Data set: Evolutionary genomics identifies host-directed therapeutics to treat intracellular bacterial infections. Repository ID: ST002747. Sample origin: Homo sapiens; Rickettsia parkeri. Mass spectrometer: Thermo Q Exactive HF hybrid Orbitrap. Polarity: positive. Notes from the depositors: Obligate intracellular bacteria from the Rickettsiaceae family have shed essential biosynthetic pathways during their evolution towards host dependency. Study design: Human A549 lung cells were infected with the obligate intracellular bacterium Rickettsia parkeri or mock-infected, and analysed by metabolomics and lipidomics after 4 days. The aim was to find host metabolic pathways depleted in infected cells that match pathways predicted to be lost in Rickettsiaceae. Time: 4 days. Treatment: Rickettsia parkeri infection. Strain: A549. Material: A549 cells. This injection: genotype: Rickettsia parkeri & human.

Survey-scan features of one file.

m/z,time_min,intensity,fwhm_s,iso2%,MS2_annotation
181.1566,9.48,1.2e7,3,-,
132.0768,9.48,8.4e6,23,-,
191.0661,9.48,3.7e6,3,-,
244.1655,9.48,3.4e6,8,-,C11H22N3O3+
574.0945,9.52,6.1e6,3,4,
348.1771,9.52,5.3e6,3,-,
84.0808,9.55,2.8e6,1,-,C5H10N+
184.0732,9.57,2.2e8,22,-,C5H15NO4P+
147.1127,9.57,7.6e7,3,1,
355.1545,9.57,2.0e7,2,4,
275.0525,9.57,1.9e7,3,2,
130.0863,9.57,1.8e7,3,-,
155.1630,9.57,1.1e7,3,-,
213.0981,9.57,9.8e6,3,-,
276.1189,9.57,9.0e6,2,-,
148.1161,9.57,5.0e6,3,-,
786.1641,9.59,3.4e6,3,7,
227.1138,9.59,3.3e6,3,-,Carnosine; C9H14N4O3 [M+H]+
123.0553,9.59,2.8e6,48,-,Nicotinamide; C6H6N2O [M+H]+
130.0863,9.60,6.1e6,2,-,
133.0972,9.61,9.2e6,3,-,
116.0706,9.61,5.7e6,3,-,C5H10NO2+
246.1560,9.62,4.2e6,3,-,C9H20N5O3+
405.7164,9.63,3.6e6,4,-,
504.5852,9.63,3.2e6,3,-,
504.2671,9.63,3.1e6,3,-,
261.0370,9.65,1.5e7,3,2,
278.0635,9.65,1.4e7,3,2,
98.9842,9.65,7.1e6,3,-,
116.0108,9.65,3.0e6,3,-,
444.1030,9.65,2.8e6,4,-,
293.0978,9.66,6.3e6,3,2,EDTA; C10H16N2O8 [M+H]+
218.1499,9.69,3.3e6,3,-,C9H20N3O3+
212.0431,9.70,6.1e6,6,-,Phosphocreatine; C4H10N3O5P [M+H]+
399.1445,9.71,1.7e7,3,4,S-adenosyl-L-methionine; C15H23N6O5S [M]+
232.1403,9.74,3.3e6,5,-,C8H18N5O3+
248.1604,9.74,2.7e6,3,-,
664.1163,9.75,3.1e7,3,6,
673.1387,9.79,2.7e6,3,-,
204.1343,9.79,7.1e6,3,-,
278.0635,9.81,3.1e6,4,-,
276.1554,9.81,7.9e6,3,-,C11H22N3O5+
335.0737,9.83,3.9e6,2,-,C9H20O11P+
118.0651,9.85,5.0e6,46,-,
560.0789,9.85,3.6e6,3,-,C15H24N5O14P2+
223.0747,9.86,5.6e6,3,5,
234.1448,9.86,3.2e6,3,-,
298.1873,9.88,4.5e6,3,-,
420.2528,9.89,2.7e6,3,-,
608.0887,9.90,2.8e7,2,6,
204.0866,9.90,2.1e7,3,1,C8H14NO5+
625.1153,9.90,1.2e7,2,6,
186.0761,9.90,5.8e6,3,-,
138.0550,9.90,3.6e6,2,-,C7H8NO2+
497.2592,9.96,5.5e6,3,-,
340.0808,9.96,4.0e6,3,4,
298.0524,10.02,2.7e6,3,11,
584.0887,10.04,1.7e7,3,5,Uridine diphosphate glucose; C15H24N2O17P2 [M+NH4]+
405.0093,10.04,5.2e6,4,3,
325.1604,10.06,4.0e6,3,-,
151.0352,10.07,1.3e7,3,-,
427.0951,10.10,1.3e7,2,8,
151.0352,10.11,2.0e7,10,14,
118.0651,10.12,4.6e6,9,-,
110.0087,10.12,4.3e6,7,14,
128.0193,10.12,3.6e6,12,13,
484.1167,10.16,1.4e7,3,8,
613.1592,10.16,2.4e7,3,10,
355.0740,10.16,3.4e6,3,8,
744.0827,10.20,3.7e6,3,10,
118.0651,10.23,4.6e6,4,-,
158.0270,10.23,4.2e6,38,-,
598.0681,10.26,1.6e7,3,5,C15H26N3O18P2+
405.0094,10.26,3.0e6,3,3,
118.0651,10.28,4.8e6,4,-,
151.0352,10.29,1.8e7,3,-,
118.0651,10.39,4.9e6,4,-,
125.9863,10.50,3.1e6,6,-,
125.9862,10.52,3.4e6,7,-,
118.0651,10.54,5.0e6,10,-,
158.0270,10.54,4.0e6,19,-,
118.0651,10.58,4.8e6,2,-,
167.0128,10.58,3.0e6,19,-,
118.0651,10.65,5.0e6,6,-,
118.0651,10.78,5.1e6,5,-,
158.0270,10.91,5.5e6,27,-,
123.0553,10.92,5.6e6,78,-,Nicotinamide; C6H6N2O [M+H]+
118.0651,10.95,5.1e6,4,-,
146.1651,10.98,7.1e6,39,-,spermidine; C7H19N3 [M+H]+
118.0651,11.02,4.8e6,2,-,
118.0651,11.06,5.0e6,8,-,
123.0553,11.14,5.7e6,9,-,Nicotinamide; C6H6N2O [M+H]+
118.0651,11.33,5.2e6,7,-,
118.0651,11.39,5.2e6,3,-,
118.0651,11.42,5.1e6,8,-,
118.0651,11.66,5.0e6,3,-,
118.0651,11.71,5.3e6,3,-,
118.0651,11.77,5.2e6,4,-,
118.0651,11.84,5.2e6,3,-,
118.0652,11.97,4.9e6,5,-,
